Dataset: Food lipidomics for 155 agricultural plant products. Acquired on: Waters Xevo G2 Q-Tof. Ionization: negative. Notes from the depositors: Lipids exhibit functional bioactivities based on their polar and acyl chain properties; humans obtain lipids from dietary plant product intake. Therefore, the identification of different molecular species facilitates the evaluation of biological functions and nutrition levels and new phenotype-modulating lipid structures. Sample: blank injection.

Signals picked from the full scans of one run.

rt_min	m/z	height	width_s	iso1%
6.02	261.894	4.2e2	3	-
6.02	123.058	1.2e2	2	-
6.03	322.711	5.0e2	3	-
6.03	142.879	4.0e2	2	-
6.03	182.837	1.8e2	3	-
6.03	187.861	2.3e2	3	-
6.03	693.460	1.9e2	3	-
6.04	695.466	4.7e2	4	-
6.04	255.822	3.9e2	6	-
6.04	673.478	1.4e2	3	-
6.04	127.049	2.5e2	1	-
6.05	263.886	2.0e2	5	-
6.05	697.488	1.7e2	2	-
6.05	107.024	1.3e2	3	-
6.05	216.910	4.5e2	2	-
6.05	320.714	3.9e2	3	-
6.05	318.720	1.2e2	2	-
6.06	259.811	1.5e2	1	-
6.07	124.049	2.1e2	1	-
6.07	286.757	2.4e2	2	-
6.08	162.835	2.5e2	2	-
6.08	174.953	1.3e2	3	-
6.08	142.884	3.8e2	4	-
6.08	255.818	2.5e2	2	-
6.09	148.050	1.6e2	2	-
6.09	106.038	3.8e2	2	-
6.09	693.445	2.9e2	2	-
6.09	297.864	1.8e2	2	-
6.09	122.037	1.1e2	2	-
6.10	146.966	1.7e2	2	-
6.10	430.633	1.2e2	1	-
6.10	670.452	3.4e2	2	-
6.10	696.480	1.6e2	1	-
6.11	134.036	1.9e2	2	-
6.11	136.053	1.3e2	2	-
6.11	793.434	2.5e2	1	-
6.11	134.867	2.5e2	3	-
6.11	259.819	2.1e2	2	-
6.12	216.911	3.1e2	2	-
6.12	182.839	1.5e2	3	-
6.12	181.937	1.3e2	2	-
6.12	672.468	3.3e2	3	-
6.12	130.040	2.7e2	2	-
6.13	669.454	4.4e2	3	-
6.13	691.436	2.6e2	3	-
6.13	428.637	1.3e2	2	-
6.14	148.054	2.1e2	1	-
6.14	324.720	2.1e2	2	-
6.14	146.878	1.4e2	2	-
6.14	695.465	4.6e2	7	-
6.15	167.878	1.2e2	3	-
6.16	297.870	2.8e2	3	-
6.16	164.840	1.6e2	2	-
6.16	107.020	1.2e2	2	-
6.17	187.859	2.9e2	3	-
6.17	160.835	2.5e2	1	-
6.17	216.908	2.7e2	2	-
6.17	696.459	2.1e2	3	-
6.17	106.040	2.0e2	2	-
6.17	182.838	1.5e2	2	-
6.17	157.929	1.4e2	2	-
6.17	669.441	3.3e2	2	-
6.17	259.818	2.5e2	2	-
6.18	146.966	2.0e2	4	-
6.18	174.955	1.6e2	2	-
6.19	182.835	1.8e2	2	-
6.19	139.010	1.3e2	3	-
6.19	257.814	3.8e2	3	-
6.19	324.714	2.2e2	4	-
6.19	697.493	1.3e2	2	-
6.20	142.882	3.2e2	1	-
6.21	672.473	3.3e2	3	-
6.22	148.049	1.6e2	2	-
6.22	144.881	3.4e2	4	-
6.22	693.452	2.4e2	3	-
6.24	322.717	4.2e2	3	-
6.24	257.815	2.8e2	2	-
6.24	220.844	2.0e2	2	-
6.24	123.057	2.9e2	2	-
6.24	160.843	2.8e2	3	-
6.24	201.956	2.0e2	2	-
6.24	485.275	1.4e2	2	-
6.24	199.805	4.5e2	5	-
6.24	216.910	3.7e2	3	-
6.25	182.839	2.5e2	2	-
6.25	672.464	2.3e2	3	-
6.25	146.882	2.2e2	2	-
6.26	259.812	1.6e2	2	-
6.26	363.950	1.3e2	2	-
6.26	263.886	2.2e2	2	-
6.26	753.420	1.3e2	2	-
6.27	324.715	2.4e2	2	-
6.27	106.042	2.1e2	1	-
6.27	201.806	1.3e2	1	-
6.27	168.984	1.2e2	2	-
6.27	670.459	1.6e2	5	-
6.27	257.819	3.7e2	3	-
6.28	120.055	1.2e2	1	-
6.28	793.444	2.3e2	1	-
6.28	815.396	2.2e2	2	-
6.29	288.752	1.5e2	3	-
6.29	146.965	2.7e2	2	-
6.29	136.053	2.0e2	2	-
6.30	187.859	4.0e2	2	-
6.30	130.041	3.0e2	3	-
6.30	330.838	2.1e2	2	-
6.31	693.449	3.6e2	4	-
6.32	691.428	2.1e2	2	-
6.33	123.055	3.4e2	3	-
6.33	174.953	3.3e2	3	-
6.33	670.450	1.8e2	2	-
6.33	110.036	2.9e2	2	-
6.33	238.878	1.2e2	2	-
6.34	106.041	2.8e2	3	-
6.34	162.832	1.8e2	2	-
6.34	297.864	1.7e2	2	-
6.35	182.831	3.0e2	3	-
6.35	174.959	1.6e2	1	-
6.35	119.944	1.3e2	2	-
6.36	134.038	2.0e2	5	-
6.36	148.047	3.5e2	1	-
6.36	130.037	2.0e2	2	-
6.37	255.820	3.5e2	2	-
6.37	180.916	1.7e2	2	-
6.37	141.863	1.6e2	3	-
6.37	164.837	1.5e2	2	-
6.37	160.843	3.6e2	3	-
6.37	121.030	2.2e2	2	-
6.38	259.817	1.5e2	2	-
6.38	671.462	4.9e2	4	-
6.39	110.042	3.5e2	2	-
6.39	261.892	2.1e2	2	-
6.39	174.954	1.7e2	2	-
6.40	146.964	2.6e2	3	-
6.40	130.043	2.1e2	2	-
6.40	358.843	1.5e2	2	-
6.41	669.446	5.0e2	2	-
6.41	137.008	2.3e2	3	-
6.41	324.718	2.2e2	2	-
6.41	216.908	3.8e2	4	-
6.41	318.716	3.3e2	1	-
6.41	187.862	2.5e2	2	-
6.42	672.466	3.8e2	1	-
6.43	694.454	1.2e2	5	-
6.43	142.882	3.0e2	3	-
6.43	670.441	2.2e2	2	-
6.43	288.755	2.3e2	1	-
6.44	671.464	5.0e2	1	-
6.44	112.996	1.2e2	3	-
6.45	318.715	2.7e2	1	-
6.45	182.839	2.9e2	3	-
6.45	139.010	1.7e2	2	-
6.45	696.449	1.4e2	2	-
6.46	142.887	2.6e2	2	-
6.46	318.723	1.3e2	2	-
6.46	261.894	3.2e2	1	-
6.46	160.844	4.2e2	4	-
6.46	127.051	1.7e2	4	-
6.47	324.710	2.4e2	1	-
6.47	697.465	1.7e2	4	-
6.47	146.879	1.4e2	2	-
6.48	162.839	3.7e2	8	-
6.48	144.880	3.4e2	2	-
6.48	142.877	1.9e2	2	-
6.48	216.908	3.6e2	4	-
6.48	324.715	2.6e2	1	-
6.49	261.889	3.9e2	3	-
6.49	174.953	2.4e2	1	-
6.50	671.463	4.7e2	2	-
6.50	693.443	3.4e2	7	-
6.50	146.966	2.4e2	2	-
6.50	146.879	1.6e2	2	-
6.51	148.050	2.4e2	2	-
6.51	106.041	4.2e2	1	-
6.51	195.804	3.9e2	1	-
6.51	694.445	1.7e2	3	-
6.52	181.939	1.6e2	3	-
6.52	124.049	4.9e2	2	-
6.52	669.449	4.9e2	2	-
6.52	144.883	4.6e2	4	-
6.52	182.835	1.9e2	2	-
6.52	187.859	1.4e2	3	-
6.53	696.455	2.9e2	4	-
6.53	697.477	4.3e2	2	-
6.53	297.870	2.2e2	2	-
6.53	217.851	1.6e2	2	-
6.53	164.834	1.2e2	2	-
6.54	739.448	1.3e2	2	-
6.54	257.816	2.7e2	2	-
6.54	324.714	2.1e2	1	-
6.54	194.932	1.2e2	2	-
6.55	201.802	1.8e2	2	-
6.55	137.036	1.5e2	2	-
6.56	261.885	2.4e2	1	-
6.56	186.856	2.0e2	2	-
6.56	124.053	1.8e2	2	-
6.56	697.490	1.6e2	1	-
6.56	107.025	3.9e2	1	-
6.56	695.468	3.5e2	1	-
6.56	255.817	3.0e2	4	-
